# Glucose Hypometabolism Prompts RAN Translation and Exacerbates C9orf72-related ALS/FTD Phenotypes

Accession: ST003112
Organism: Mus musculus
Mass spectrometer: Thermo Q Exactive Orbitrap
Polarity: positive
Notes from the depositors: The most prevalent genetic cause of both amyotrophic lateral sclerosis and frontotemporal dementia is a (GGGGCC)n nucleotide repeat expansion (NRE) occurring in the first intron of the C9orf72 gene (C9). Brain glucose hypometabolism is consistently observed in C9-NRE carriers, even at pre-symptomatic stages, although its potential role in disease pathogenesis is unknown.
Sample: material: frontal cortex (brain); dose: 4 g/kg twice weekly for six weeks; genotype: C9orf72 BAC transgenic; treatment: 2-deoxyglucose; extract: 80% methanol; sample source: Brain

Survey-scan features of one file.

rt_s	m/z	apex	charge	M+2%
239	202.216	3.5e4	-	-
239	186.221	2.5e4	-	-
242	118.122	6.7e4	-	-
243	140.081	1.4e5	-	-
243	256.132	4.1e4	-	-
243	208.127	3.3e4	-	-
244	100.039	4.5e4	-	-
246	246.242	2.6e4	-	-
249	120.055	7.5e4	-	-
249	247.096	3.4e4	-	-
250	164.143	1.9e5	1	-
250	166.097	1.6e5	-	-
251	170.081	6.6e4	-	-
251	191.121	3.7e4	-	-
253	174.148	1.4e5	1	-
258	252.195	1.2e5	-	-
258	149.071	6.3e4	-	-
259	217.154	2.4e4	-	-
261	391.283	2.5e5	1	-
261	536.164	2.5e5	1	27
261	102.091	1.8e5	-	-
261	136.021	1.6e5	-	-
261	252.108	1.5e5	-	-
261	213.159	1.4e5	-	-
261	610.182	1.2e5	1	33
261	684.201	4.9e4	-	-
261	253.179	3.3e4	-	-
261	178.035	2.7e4	-	-
261	75.100	2.6e4	-	-
263	207.123	2.7e5	-	-
263	328.210	1.6e5	1	-
263	178.122	1.5e5	-	-
265	122.547	3.5e4	-	-
266	167.081	7.9e4	-	-
266	162.127	4.2e4	-	-
266	130.153	3.2e4	-	-
266	181.096	2.4e4	-	-
268	122.060	4.8e4	-	-
268	166.122	2.8e4	-	-
269	113.071	7.3e4	-	-
270	106.045	3.6e4	-	-
270	130.155	3.5e4	-	-
272	206.991	4.5e4	-	-
272	295.164	2.4e4	-	-
273	145.097	6.9e4	-	-
273	142.086	6.7e4	-	-
273	99.055	5.3e4	-	-
274	116.070	2.7e5	1	-
274	128.070	9.5e4	-	-
274	213.113	2.5e4	-	-
276	208.990	3.1e4	-	-
276	393.296	2.9e4	-	-
277	165.113	8.5e4	-	-
277	130.154	4.6e4	-	-
278	194.153	1.8e5	1	-
278	118.122	1.5e5	-	-
278	204.994	8.3e4	-	-
278	248.163	3.4e4	-	-
278	322.909	3.3e4	-	-
278	264.158	3.0e4	-	-
278	186.127	2.9e4	-	-
278	176.143	2.8e4	-	-
278	156.998	2.5e4	-	-
280	104.070	3.8e5	1	-
280	125.090	5.0e4	-	-
282	244.153	8.7e4	-	-
282	239.182	5.5e4	-	-
282	266.138	4.8e4	-	-
282	199.080	3.8e4	-	-
282	146.081	3.1e4	-	-
282	122.081	2.4e4	-	-
284	222.004	8.8e4	-	-
284	319.064	7.5e4	-	-
284	162.058	2.6e4	-	-
284	156.076	2.5e4	-	-
285	297.082	1.6e5	1	-
285	174.127	8.9e4	1	-
285	284.163	6.2e4	-	-
285	174.185	4.8e4	-	-
285	447.212	3.8e4	-	-
286	173.080	4.4e5	-	-
286	238.179	3.6e5	-	-
286	273.072	1.8e5	1	-
286	155.070	8.2e4	-	-
286	201.138	8.1e4	-	-
286	109.076	2.9e4	-	-
286	202.143	2.7e4	-	-
288	240.101	3.6e5	1	-
288	293.169	5.3e4	-	-
288	179.994	2.6e4	-	-
290	218.110	1.2e5	-	-
290	232.168	6.5e4	-	-
290	174.084	3.4e4	-	-
290	111.044	2.3e4	-	-
292	314.180	3.7e4	-	-
292	244.932	3.0e4	-	-
292	183.061	2.4e4	-	-
293	151.061	2.8e4	-	-
293	161.117	2.7e4	-	-
293	162.008	2.7e4	-	-
293	208.074	2.6e4	-	-
294	377.144	7.6e4	-	-
294	262.981	3.5e4	-	-
294	200.106	3.1e4	-	-
294	166.051	2.9e4	-	-
294	200.022	2.8e4	-	-
296	74.060	1.2e5	-	-
296	210.112	9.1e4	-	-
296	144.927	6.2e4	-	-
296	167.048	4.3e4	-	-
296	146.018	4.3e4	-	-
296	116.143	3.2e4	-	-
296	182.190	3.1e4	-	-
296	176.139	3.0e4	-	-
296	185.114	2.9e4	-	-
297	190.122	3.1e4	-	-
297	173.128	2.8e4	-	-
297	312.129	2.6e4	-	-
297	758.218	2.5e4	-	-
298	74.096	3.2e5	-	-
298	223.057	6.7e4	-	-
298	138.066	3.1e4	-	-
298	168.945	2.9e4	-	-
298	168.113	2.4e4	-	-
298	316.079	2.3e4	-	-
298	582.369	2.3e4	-	-
299	165.050	2.5e5	-	-
299	390.087	6.7e4	-	-
299	139.017	5.0e4	-	-
299	111.091	4.1e4	-	-
301	218.211	8.3e4	-	-
301	230.139	7.4e4	-	-
301	154.122	3.7e4	-	-
302	372.076	2.8e5	1	-
302	203.138	1.0e5	-	-
302	124.112	8.1e4	-	-
302	132.076	6.8e4	-	-
302	188.127	5.3e4	-	-
303	102.127	2.9e5	1	-
303	140.106	1.8e5	-	-
303	119.034	7.7e4	-	-
303	123.091	6.5e4	-	-
304	144.138	2.0e5	-	-
304	199.180	1.3e5	-	-
304	159.157	1.2e5	-	-
306	293.102	1.6e5	-	-
306	200.164	8.6e4	-	-
306	514.191	8.6e4	-	-
307	164.106	1.2e5	-	-
307	268.144	1.1e5	-	-
308	268.075	3.3e5	-	-
308	268.135	3.0e5	-	-
308	542.188	1.9e5	-	-
308	508.659	7.1e4	-	-
309	142.122	2.5e5	-	-
309	160.133	1.3e5	-	-
309	840.247	8.9e4	-	-
309	176.037	7.8e4	-	-
309	818.266	3.9e4	-	-
309	133.048	3.8e4	-	-
310	565.167	4.2e5	1	-
310	407.097	1.9e5	-	-
310	311.113	1.4e5	-	-
310	564.170	1.1e5	-	-
311	112.086	2.8e5	-	-
311	633.167	2.0e5	-	-
311	366.071	1.3e5	-	-
311	178.071	1.2e5	-	-
311	119.035	1.2e5	-	-
311	588.150	1.1e5	-	-
311	73.027	3.6e4	-	-
311	107.966	2.4e4	-	-
313	350.093	1.4e5	-	-
313	73.028	1.4e5	-	-
313	567.025	9.8e4	-	-
313	586.151	8.3e4	-	-
313	144.174	7.1e4	-	-
313	164.055	4.6e4	-	-
313	275.102	3.8e4	-	-
313	192.069	3.2e4	-	-
314	224.163	3.3e5	-	-
314	270.146	2.8e5	-	-
314	187.053	1.2e5	-	-
314	573.145	1.0e5	-	-
314	775.481	1.0e5	-	-
314	162.127	3.1e4	-	-
315	587.148	3.2e5	-	-
315	134.117	2.8e5	-	-
315	210.087	1.5e5	-	-
315	192.137	9.4e4	-	-
315	493.648	4.1e4	-	-
315	79.989	3.1e4	-	-
316	544.188	1.6e5	-	-
316	160.061	1.6e5	-	-
316	198.168	7.3e4	-	-
317	136.055	2.1e5	-	-
317	250.051	1.5e5	-	-
317	136.054	1.1e5	-	-
317	127.086	8.7e4	-	-
317	448.073	7.3e4	-	-
